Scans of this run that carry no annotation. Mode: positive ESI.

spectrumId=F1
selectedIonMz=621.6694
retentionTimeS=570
Peak	mz	rel. int.
1	81.061	5493
2	99.118	3942
3	117.138	5610
4	175.201	2793
5	186.196	5048
6	215.230	4882
7	244.260	3332
8	247.920	3967
9	302.324	3027
10	331.348	3215
11	389.393	3286
12	409.427	3051
13	438.448	5209
14	447.462	8568
15	496.527	2746
16	505.523	3520
17	619.602	9999
18	619.652	3381

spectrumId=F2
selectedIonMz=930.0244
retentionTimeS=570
Peak	mz	rel. int.
1	87.078	1316
2	115.118	1081
3	117.136	2162
4	175.199	1750
5	233.263	1308
6	447.467	1926
7	505.528	1294
8	563.593	1736
9	564.599	1154
10	621.660	2617
11	679.717	1603
12	737.786	1434
13	738.788	1110
14	795.848	1712
15	927.046	1389
16	928.039	1352
17	928.513	1588
18	930.022	9999

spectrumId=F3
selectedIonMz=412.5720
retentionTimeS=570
Peak	mz	rel. int.
1	82.103	4570
2	86.089	3857
3	95.123	6572
4	97.099	9569
5	100.109	3857
6	114.132	3713
7	129.121	3999
8	135.169	5571
9	138.178	2856
10	149.192	9999
11	157.147	4143
12	162.160	4570
13	170.214	3286
14	219.215	3142
15	270.270	3713
16	341.090	3857
17	392.880	3286
18	393.483	3571

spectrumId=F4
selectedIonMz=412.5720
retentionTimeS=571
Peak	mz	rel. int.
1	81.099	9999
2	83.118	3164
3	95.121	5317
4	109.144	5444
5	114.135	3418
6	118.003	3291
7	125.147	2912
8	137.111	3672
9	142.128	2658
10	147.130	2785
11	149.189	3291
12	156.195	3037
13	197.169	2912
14	259.184	2912
15	272.234	3672
16	351.331	3672
17	365.252	2785
18	370.381	3672

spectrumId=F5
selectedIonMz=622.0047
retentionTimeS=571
Peak	mz	rel. int.
1	117.135	9999
2	157.182	3681
3	175.200	3320
4	186.197	5571
5	215.227	4145
6	244.259	4628
7	247.925	6259
8	267.280	5815
9	273.292	3098
10	313.317	3381
11	389.395	3742
12	409.418	3620
13	438.455	4365
14	447.465	5976
15	525.551	4306
16	563.584	3562
17	619.598	8188
18	619.653	5815

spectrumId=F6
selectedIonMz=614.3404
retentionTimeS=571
Peak	mz	rel. int.
1	81.061	5219
2	87.077	3200
3	99.117	3576
4	101.135	2649
5	108.128	5986
6	115.120	2312
7	117.134	9999
8	137.158	2629
9	157.182	2253
10	166.195	2331
11	175.199	5947
12	215.227	4072
13	233.264	3874
14	234.928	2154
15	244.257	2331
16	291.329	3359
17	447.460	3498
18	612.121	2174

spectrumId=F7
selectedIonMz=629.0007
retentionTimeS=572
Peak	mz	rel. int.
1	117.135	668
2	175.201	284
3	186.198	438
4	215.226	595
5	233.263	387
6	244.262	420
7	247.926	324
8	248.253	249
9	267.282	395
10	286.967	430
11	305.993	317
12	380.390	251
13	438.454	288
14	447.464	533
15	505.527	424
16	621.657	401
17	625.732	664
18	628.998	9999

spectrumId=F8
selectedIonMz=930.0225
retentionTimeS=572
Peak	mz	rel. int.
1	117.135	1972
2	175.198	1067
3	389.407	878
4	447.467	1615
5	505.520	1204
6	563.592	2435
7	621.651	2728
8	679.721	1814
9	680.723	894
10	737.782	1467
11	795.844	1446
12	853.909	1851
13	911.971	962
14	927.045	936
15	927.543	1036
16	928.048	1031
17	928.521	805
18	930.022	9999

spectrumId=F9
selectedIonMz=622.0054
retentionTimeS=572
Peak	mz	rel. int.
1	81.061	2436
2	108.127	2251
3	117.136	5209
4	175.200	7172
5	186.194	4550
6	215.225	3452
7	233.263	4145
8	244.258	2622
9	247.923	2369
10	267.278	2944
11	273.288	3283
12	409.423	3823
13	438.454	4213
14	447.463	5517
15	467.489	2724
16	505.526	4296
17	619.601	9999
18	619.682	3349

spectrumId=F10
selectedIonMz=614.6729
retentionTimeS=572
Peak	mz	rel. int.
1	81.061	3393
2	87.077	2644
3	99.116	1794
4	108.127	5385
5	117.135	9999
6	137.160	3471
7	157.182	2347
8	166.189	2563
9	175.199	5917
10	215.233	5307
11	233.263	3037
12	313.314	1617
13	331.339	1854
14	389.397	2425
15	447.464	2446
16	505.526	2268
17	563.589	2959
18	614.664	1578

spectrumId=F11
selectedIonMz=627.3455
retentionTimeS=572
Peak	mz	rel. int.
1	99.116	3183
2	115.122	2467
3	117.136	2413
4	175.200	5995
5	186.194	3899
6	228.903	2519
7	248.258	2467
8	267.281	4987
9	317.293	6791
10	325.343	2785
11	351.357	2334
12	438.465	2467
13	447.464	4589
14	467.990	3632
15	505.533	5385
16	563.591	3527
17	621.649	2971
18	625.745	9999

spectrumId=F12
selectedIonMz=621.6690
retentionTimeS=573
Peak	mz	rel. int.
1	81.062	5419
2	99.117	3982
3	117.136	5810
4	186.196	4545
5	233.261	4460
6	244.256	3315
7	247.923	4921
8	267.280	3247
9	273.290	2888
10	302.324	3195
11	380.392	4221
12	389.398	3059
13	447.463	7314
14	467.486	4221
15	505.525	3076
16	619.597	9999
17	619.648	2854
18	621.667	3230

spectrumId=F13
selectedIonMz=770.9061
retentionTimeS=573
Peak	mz	rel. int.
1	87.077	3169
2	117.134	1322
3	263.330	684
4	485.473	675
5	486.527	749
6	560.754	768
7	572.754	2258
8	573.766	956
9	574.769	1003
10	590.774	6381
11	591.782	2314
12	752.828	1781
13	752.892	9999
14	753.895	4209
15	754.897	815
16	767.820	1527
17	767.901	1153
18	768.877	768

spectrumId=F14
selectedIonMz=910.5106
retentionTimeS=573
Peak	mz	rel. int.
1	87.077	3322
2	99.119	3452
3	101.133	2406
4	108.128	2130
5	115.117	2446
6	117.134	6323
7	137.160	1400
8	157.183	1291
9	159.199	1291
10	175.199	9999
11	204.229	2406
12	233.265	5829
13	262.294	3442
14	291.328	3432
15	320.358	2051
16	349.391	1716
17	349.895	1351
18	407.459	1765

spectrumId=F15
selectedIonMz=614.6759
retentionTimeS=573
Peak	mz	rel. int.
1	81.061	2374
2	87.076	3420
3	99.118	4262
4	101.133	2430
5	108.129	6972
6	115.118	2374
7	117.136	9999
8	137.159	4448
9	157.180	3271
10	166.191	4877
11	175.198	5551
12	195.877	4428
13	215.233	5888
14	233.263	4748
15	331.342	2224
16	389.399	3625
17	505.527	2168
18	563.586	3195

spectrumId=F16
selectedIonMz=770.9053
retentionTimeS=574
Peak	mz	rel. int.
1	87.077	1929
2	117.135	1503
3	121.148	1255
4	175.199	935
5	186.195	876
6	233.261	1669
7	572.759	4284
8	573.767	1207
9	574.773	1278
10	590.773	7904
11	591.782	3005
12	608.784	923
13	752.887	9999
14	753.886	6591
15	754.897	2225
16	767.846	1219
17	767.903	828
18	768.844	1077

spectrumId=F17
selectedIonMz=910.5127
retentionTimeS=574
Peak	mz	rel. int.
1	87.077	3899
2	99.118	4309
3	101.133	2878
4	108.127	3750
5	115.118	2510
6	117.136	9999
7	137.157	1565
8	157.182	3715
9	159.198	1706
10	166.191	1313
11	175.199	9975
12	204.233	2477
13	233.263	6225
14	262.294	3881
15	262.798	1808
16	291.325	3867
17	320.365	1272
18	349.391	2452

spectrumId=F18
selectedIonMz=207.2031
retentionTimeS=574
Peak	mz	rel. int.
1	83.091	960
2	107.121	141
3	124.134	1474
4	125.122	465
5	148.145	1981
6	149.149	636
7	150.124	110
8	165.176	6772
9	166.161	2751
10	167.165	104
11	191.248	177
12	207.202	9999

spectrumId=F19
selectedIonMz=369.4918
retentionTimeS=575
Peak	mz	rel. int.
1	83.117	1501
2	95.121	1516
3	109.143	2578
4	119.130	1572
5	121.146	2351
6	123.164	1628
7	133.150	2138
8	135.169	6132
9	147.173	9999
10	149.191	4348
11	159.179	1969
12	161.194	8852
13	175.217	2988
14	176.217	1557
15	203.257	1997
16	215.260	1600
17	243.303	2946
18	367.289	1813

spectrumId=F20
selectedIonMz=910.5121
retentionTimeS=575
Peak	mz	rel. int.
1	87.078	3974
2	99.118	2983
3	101.134	2715
4	108.127	2148
5	115.118	3689
6	117.135	9999
7	137.159	1979
8	157.181	2184
9	159.197	1588
10	166.191	1664
11	175.199	5454
12	204.230	1337
13	233.265	9115
14	262.296	3974
15	262.800	1301
16	291.328	4541
17	320.361	1903
18	349.394	2785

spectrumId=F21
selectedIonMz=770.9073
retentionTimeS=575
Peak	mz	rel. int.
1	87.076	7109
2	117.135	2204
3	166.164	1645
4	175.197	2546
5	186.193	2142
6	233.267	2019
7	341.320	1677
8	485.467	2236
9	572.765	3974
10	573.768	2329
11	590.775	9999
12	591.780	4316
13	752.891	6708
14	753.889	6181
15	754.894	2361
16	767.844	2453
17	767.900	2112
18	768.907	1863

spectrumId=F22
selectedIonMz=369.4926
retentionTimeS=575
Peak	mz	rel. int.
1	79.086	1970
2	81.100	4065
3	95.124	2195
4	109.142	6210
5	119.132	3266
6	123.165	3791
7	133.151	1795
8	135.169	5014
9	145.158	1721
10	147.175	9228
11	149.189	3266
12	161.193	9999
13	173.199	2468
14	175.216	3964
15	189.238	2942
16	203.253	2419
17	243.304	1920
18	367.283	2369

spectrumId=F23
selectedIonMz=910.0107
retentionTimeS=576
Peak	mz	rel. int.
1	87.078	5781
2	99.118	2378
3	101.134	2903
4	108.127	3632
5	115.119	3071
6	117.135	9999
7	157.182	3547
8	159.196	1505
9	166.194	2568
10	175.200	8686
11	204.231	2820
12	233.263	9818
13	233.764	1994
14	262.295	4277
15	291.327	3620
16	320.359	2066
17	349.393	2795
18	599.666	1852

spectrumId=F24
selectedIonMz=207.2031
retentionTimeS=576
Peak	mz	rel. int.
1	83.092	947
2	84.056	141
3	84.075	118
4	84.096	165
5	120.129	106
6	124.133	1546
7	125.121	241
8	125.137	300
9	126.125	147
10	147.168	123
11	148.145	2563
12	148.894	147
13	150.120	123
14	165.177	7626
15	166.161	1528
16	167.164	406
17	200.881	112
18	207.203	9999

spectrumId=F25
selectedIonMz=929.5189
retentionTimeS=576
Peak	mz	rel. int.
1	87.077	2237
2	117.135	1056
3	157.179	1029
4	389.404	1398
5	447.466	1457
6	505.525	1295
7	563.589	1431
8	564.593	1013
9	621.655	2297
10	622.664	1056
11	679.718	2020
12	680.726	1040
13	737.783	2151
14	795.846	1614
15	907.968	1327
16	911.970	1224
17	927.041	1078
18	929.520	9999

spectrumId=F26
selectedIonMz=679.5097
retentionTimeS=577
Peak	mz	rel. int.
1	87.077	208
2	142.989	314
3	204.234	215
4	337.195	222
5	337.234	4499
6	338.187	164
7	338.239	556
8	365.194	177
9	365.274	9999
10	366.279	1788
11	367.276	171
12	511.480	372
13	631.641	201
14	632.646	259
15	647.690	188
16	677.660	1450
17	677.747	283
18	677.782	273

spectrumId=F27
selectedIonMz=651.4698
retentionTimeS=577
Peak	mz	rel. int.
1	87.078	195
2	115.123	179
3	160.046	166
4	257.052	212
5	294.363	278
6	337.187	395
7	337.234	9999
8	338.237	3000
9	339.238	295
10	472.507	191
11	607.223	162
12	629.008	187
13	647.682	611
14	648.361	441
15	648.682	1197
16	649.028	453
17	649.594	212
18	649.689	424

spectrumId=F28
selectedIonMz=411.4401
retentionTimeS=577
Peak	mz	rel. int.
1	76.033	162
2	81.085	294
3	85.046	157
4	107.074	162
5	107.108	192
6	125.144	162
7	135.142	162
8	156.119	223
9	161.128	304
10	215.191	258
11	227.233	182
12	239.216	167
13	275.308	202
14	275.333	177
15	347.181	187
16	349.145	152
17	353.380	202
18	411.442	9999

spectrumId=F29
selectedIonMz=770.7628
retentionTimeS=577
Peak	mz	rel. int.
1	87.061	1564
2	117.114	840
3	250.297	940
4	262.303	9999
5	263.307	2351
6	280.319	2298
7	281.320	617
8	328.382	1188
9	560.647	594
10	572.649	2169
11	573.656	1246
12	574.664	947
13	590.664	4873
14	591.665	2098
15	752.746	6572
16	753.749	3874
17	754.758	799
18	768.747	1328

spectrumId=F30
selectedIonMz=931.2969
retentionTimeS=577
Peak	mz	rel. int.
1	87.061	1008
2	389.321	588
3	447.382	655
4	563.487	914
5	621.539	1082
6	622.541	615
7	679.590	1153
8	737.643	870
9	795.685	843
10	796.706	746
11	853.743	575
12	907.786	904
13	908.294	1109
14	908.792	830
15	928.318	2171
16	928.813	1922
17	929.341	4802
18	931.299	9999

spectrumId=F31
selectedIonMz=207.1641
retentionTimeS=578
Peak	mz	rel. int.
1	83.076	294
2	84.064	167
3	84.079	238
4	124.111	1454
5	125.095	230
6	126.030	357
7	148.116	5029
8	150.062	127
9	165.104	357
10	165.144	9999
11	166.130	2398
12	167.132	191
13	190.939	175
14	207.165	9975

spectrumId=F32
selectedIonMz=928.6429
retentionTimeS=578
Peak	mz	rel. int.
1	87.044	4254
2	117.092	1675
3	175.133	1934
4	203.130	2030
5	447.291	2278
6	505.336	1569
7	563.378	1816
8	621.422	2556
9	679.469	1922
10	680.465	1160
11	737.508	2094
12	907.616	2620
13	908.116	2212
14	908.620	2643
15	925.659	2836
16	926.157	1741
17	926.688	2889
18	928.646	9999

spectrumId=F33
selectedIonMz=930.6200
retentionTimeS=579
Peak	mz	rel. int.
1	87.045	1316
2	203.127	281
3	261.170	316
4	563.384	306
5	621.421	372
6	737.505	479
7	795.547	281
8	853.579	365
9	879.094	269
10	907.618	1241
11	908.117	1031
12	908.621	556
13	911.632	306
14	926.701	316
15	927.599	463
16	928.141	1877
17	928.647	2939
18	930.622	9999

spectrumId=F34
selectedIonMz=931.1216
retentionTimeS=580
Peak	mz	rel. int.
1	87.044	1483
2	117.093	267
3	157.122	211
4	389.259	209
5	417.245	287
6	545.355	236
7	593.534	220
8	907.623	697
9	908.116	497
10	908.621	314
11	909.120	328
12	912.621	200
13	927.190	216
14	927.689	240
15	928.149	2272
16	928.643	2141
17	929.153	2412
18	931.122	9999

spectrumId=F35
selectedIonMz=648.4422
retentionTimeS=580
Peak	mz	rel. int.
1	99.081	317
2	117.092	346
3	175.134	360
4	186.122	364
5	215.143	424
6	255.157	260
7	273.194	324
8	337.105	9999
9	338.107	1098
10	389.244	328
11	447.291	424
12	563.372	388
13	645.514	371
14	646.432	267
15	646.491	324
16	646.790	388
17	646.922	271
18	648.442	9438

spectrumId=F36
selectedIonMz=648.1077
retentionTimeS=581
Peak	mz	rel. int.
1	101.071	317
2	117.090	323
3	175.133	386
4	186.122	383
5	215.147	441
6	228.820	281
7	248.166	362
8	302.204	338
9	305.871	496
10	337.105	7554
11	338.111	813
12	447.289	304
13	641.448	302
14	645.506	291
15	646.427	302
16	646.474	341
17	646.515	255
18	648.108	9999

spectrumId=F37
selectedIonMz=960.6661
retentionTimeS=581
Peak	mz	rel. int.
1	87.044	180
2	157.103	186
3	175.133	265
4	447.303	186
5	621.421	209
6	679.461	166
7	737.504	229
8	792.600	297
9	795.540	261
10	911.633	315
11	912.622	180
12	956.716	231
13	957.173	202
14	957.645	290
15	957.680	335
16	958.187	1011
17	958.681	1772
18	960.667	9999

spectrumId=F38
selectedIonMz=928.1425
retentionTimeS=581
Peak	mz	rel. int.
1	87.044	8100
2	117.091	1245
3	145.086	911
4	203.126	1053
5	679.450	873
6	737.485	1014
7	879.094	1399
8	881.570	1130
9	885.107	1142
10	885.150	860
11	907.622	4904
12	908.111	4917
13	908.618	1631
14	909.127	2553
15	924.627	937
16	925.676	3364
17	926.167	2041
18	928.140	9999

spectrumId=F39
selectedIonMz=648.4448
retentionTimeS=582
Peak	mz	rel. int.
1	81.033	490
2	99.081	513
3	117.091	712
4	175.133	373
5	186.125	394
6	215.141	351
7	247.830	601
8	267.179	445
9	273.183	308
10	337.055	287
11	337.105	7035
12	338.109	1199
13	380.248	296
14	447.299	343
15	563.375	415
16	621.421	371
17	646.457	470
18	648.444	9999

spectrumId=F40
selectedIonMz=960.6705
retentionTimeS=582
Peak	mz	rel. int.
1	87.045	194
2	115.075	200
3	117.090	301
4	175.129	209
5	389.254	288
6	447.292	220
7	563.386	177
8	621.419	306
9	677.438	172
10	679.467	146
11	737.503	264
12	795.551	532
13	853.579	178
14	957.186	252
15	957.680	365
16	958.189	1180
17	958.691	1919
18	960.666	9999

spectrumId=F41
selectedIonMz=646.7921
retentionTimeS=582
Peak	mz	rel. int.
1	99.080	793
2	117.093	793
3	157.125	708
4	186.123	896
5	215.144	1911
6	233.174	1561
7	337.106	9999
8	351.221	990
9	359.235	759
10	380.248	998
11	438.290	810
12	445.284	716
13	447.290	1211
14	505.334	1348
15	525.356	845
16	563.376	862
17	608.429	1033
18	621.421	964

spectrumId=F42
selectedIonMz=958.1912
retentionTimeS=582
Peak	mz	rel. int.
1	117.091	1357
2	389.251	992
3	447.289	820
4	505.343	911
5	563.390	1276
6	619.403	874
7	621.418	1748
8	679.466	1466
9	680.458	838
10	737.504	975
11	795.547	1621
12	853.581	1093
13	854.594	738
14	911.623	975
15	955.610	701
16	955.709	1157
17	956.199	892
18	958.195	9999

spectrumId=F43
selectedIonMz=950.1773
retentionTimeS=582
Peak	mz	rel. int.
1	101.097	2573
2	115.076	1933
3	117.091	3559
4	186.128	1339
5	215.146	1463
6	233.175	3025
7	244.165	1598
8	273.190	2239
9	302.212	1463
10	365.137	1942
11	563.383	1521
12	621.417	1512
13	737.499	1378
14	945.645	3874
15	946.145	9999
16	946.644	4431
17	947.164	2430
18	947.649	1837

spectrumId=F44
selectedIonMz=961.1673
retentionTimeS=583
Peak	mz	rel. int.
1	175.133	179
2	389.253	181
3	447.296	264
4	505.334	199
5	563.377	168
6	621.422	260
7	679.461	352
8	737.502	326
9	795.545	245
10	853.581	252
11	911.631	218
12	957.178	173
13	957.644	174
14	958.190	1218
15	958.692	1504
16	959.193	752
17	959.661	1363
18	961.169	9999

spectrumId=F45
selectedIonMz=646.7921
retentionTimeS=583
Peak	mz	rel. int.
1	81.031	1290
2	117.091	2759
3	175.135	1300
4	186.127	1273
5	206.143	1052
6	244.164	1061
7	247.832	1371
8	248.165	1317
9	302.210	1158
10	305.869	1592
11	337.105	9999
12	389.253	1061
13	447.291	1688
14	505.336	1538
15	563.380	2254
16	621.416	1220
17	643.485	1415
18	646.793	1202

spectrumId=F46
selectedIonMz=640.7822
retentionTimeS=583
Peak	mz	rel. int.
1	81.031	4528
2	99.080	4826
3	117.090	9081
4	175.132	5815
5	186.126	5073
6	244.166	3613
7	247.832	7426
8	325.197	6137
9	337.106	4133
10	389.249	7104
11	438.293	4826
12	447.294	3266
13	505.335	3044
14	563.377	5146
15	637.432	3093
16	638.095	4899
17	638.427	9999
18	638.761	3491

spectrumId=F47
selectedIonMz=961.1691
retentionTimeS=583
Peak	mz	rel. int.
1	117.091	358
2	186.130	98
3	389.254	129
4	505.334	129
5	563.377	124
6	621.419	152
7	679.458	276
8	737.503	285
9	795.536	196
10	796.544	107
11	853.595	129
12	911.619	134
13	957.680	252
14	958.189	1527
15	958.689	1712
16	959.195	1157
17	959.489	98
18	961.169	9999

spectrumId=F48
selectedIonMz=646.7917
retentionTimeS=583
Peak	mz	rel. int.
1	81.032	1970
2	117.091	3215
3	157.104	1699
4	175.132	1891
5	233.176	1789
6	273.188	1710
7	305.873	1710
8	337.105	9999
9	389.252	2084
10	409.265	2231
11	438.283	1811
12	447.289	1721
13	467.307	2015
14	467.810	1710
15	505.333	2174
16	563.378	2287
17	621.424	1732
18	646.800	1732

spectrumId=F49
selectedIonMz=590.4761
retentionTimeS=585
Peak	mz	rel. int.
1	123.049	488
2	137.108	518
3	142.941	956
4	309.343	528
5	310.311	1116
6	337.101	498
7	511.280	548
8	511.317	359
9	559.515	448
10	587.414	597
11	587.457	926
12	587.550	3606
13	588.370	597
14	588.438	897
15	588.484	558
16	588.534	1135
17	588.893	388
18	590.475	9999

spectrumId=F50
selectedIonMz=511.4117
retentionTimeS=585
Peak	mz	rel. int.
1	107.086	665
2	117.064	878
3	142.911	798
4	142.939	8725
5	160.953	825
6	172.069	851
7	227.140	958
8	253.263	1329
9	254.254	1835
10	255.249	745
11	282.286	825
12	283.170	931
13	283.281	771
14	383.680	798
15	508.582	2846
16	509.507	2527
17	509.813	878
18	511.415	9999

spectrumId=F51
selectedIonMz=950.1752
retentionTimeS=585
Peak	mz	rel. int.
1	99.080	5483
2	101.095	4155
3	117.090	7045
4	175.135	6855
5	215.145	3632
6	233.176	4375
7	244.163	4487
8	273.188	7709
9	389.252	3759
10	563.379	4628
11	621.416	4502
12	679.461	3950
13	737.502	4328
14	795.550	4675
15	853.575	4897
16	945.639	6176
17	946.143	9286
18	946.642	9999

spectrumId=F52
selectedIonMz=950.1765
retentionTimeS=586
Peak	mz	rel. int.
1	87.043	5375
2	99.079	4023
3	101.096	5722
4	115.075	4087
5	117.091	9999
6	175.132	8656
7	215.143	5956
8	244.165	6303
9	273.188	5131
10	302.207	5112
11	331.230	4150
12	505.334	3654
13	621.417	5165
14	679.459	4668
15	737.501	4128
16	945.642	4624
17	946.142	8329
18	946.646	5956

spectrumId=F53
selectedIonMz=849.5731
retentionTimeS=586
Peak	mz	rel. int.
1	81.031	890
2	87.043	945
3	117.090	815
4	157.120	1427
5	259.165	630
6	677.505	1418
7	678.514	917
8	679.525	1445
9	680.530	908
10	681.533	1084
11	826.556	917
12	827.078	1798
13	845.599	964
14	846.575	602
15	847.101	1770
16	847.251	602
17	847.597	4431
18	849.575	9999

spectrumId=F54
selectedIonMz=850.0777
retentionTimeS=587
Peak	mz	rel. int.
1	87.047	659
2	99.081	825
3	157.122	698
4	365.143	526
5	677.515	520
6	678.518	634
7	679.527	3171
8	680.535	1363
9	681.536	1376
10	826.571	698
11	827.083	596
12	845.585	532
13	847.097	3315
14	847.246	926
15	847.606	2314
16	847.673	862
17	848.099	1053
18	850.079	9999

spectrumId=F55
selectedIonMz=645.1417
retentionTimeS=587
Peak	mz	rel. int.
1	81.030	5190
2	99.082	5156
3	117.091	9999
4	175.135	4367
5	186.123	5063
6	215.147	5722
7	247.830	9467
8	267.178	6699
9	306.208	4936
10	380.247	4311
11	389.252	5795
12	409.267	7377
13	447.294	6713
14	467.308	6254
15	505.332	4458
16	563.376	6313
17	621.415	5688
18	643.491	4604

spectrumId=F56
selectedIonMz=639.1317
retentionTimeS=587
Peak	mz	rel. int.
1	81.032	4868
2	115.074	5190
3	117.090	9999
4	186.127	7211
5	228.820	4692
6	233.177	6420
7	244.168	4604
8	247.833	7006
9	267.177	9501
10	273.190	8183
11	322.204	4223
12	380.245	4663
13	389.250	7270
14	409.268	7035
15	438.288	6039
16	447.295	6713
17	505.336	7919
18	637.190	5073

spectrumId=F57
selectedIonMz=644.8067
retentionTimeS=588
Peak	mz	rel. int.
1	81.031	6352
2	117.091	9999
3	175.131	7426
4	186.124	5927
5	247.831	5610
6	267.181	5825
7	273.185	5654
8	286.862	5610
9	305.873	7553
10	325.216	5419
11	371.242	5634
12	380.245	6855
13	389.247	7045
14	438.290	9408
15	447.290	6474
16	467.311	7909
17	563.378	7001
18	621.417	9579

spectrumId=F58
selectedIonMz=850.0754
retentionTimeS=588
Peak	mz	rel. int.
1	87.043	809
2	99.080	722
3	157.123	1794
4	229.146	787
5	293.207	1094
6	397.271	995
7	678.491	984
8	679.463	1291
9	679.529	6552
10	680.528	3457
11	826.575	973
12	827.066	1761
13	846.407	668
14	846.578	1214
15	847.102	3609
16	847.602	3663
17	848.104	1673
18	850.078	9999

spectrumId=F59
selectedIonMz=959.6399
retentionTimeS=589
Peak	mz	rel. int.
1	87.044	760
2	99.080	753
3	175.135	553
4	447.289	684
5	505.336	785
6	563.375	947
7	621.421	898
8	679.461	1295
9	737.501	884
10	738.503	676
11	795.541	1007
12	853.586	1014
13	911.622	764
14	936.643	674
15	937.141	764
16	957.167	2922
17	957.669	2685
18	959.644	9999

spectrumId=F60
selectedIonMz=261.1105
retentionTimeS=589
Peak	mz	rel. int.
1	133.979	425
2	161.964	463
3	163.103	386
4	187.147	482
5	215.888	734
6	233.904	521
7	238.872	328
8	239.985	502
9	241.007	444
10	249.240	753
11	256.892	348
12	261.113	9999

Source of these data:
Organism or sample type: Homo sapiens
Instrument: maXis
Run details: material: feces
Dataset: Danone fermentation study
Keywords: fecal, fermentation, fermented foods
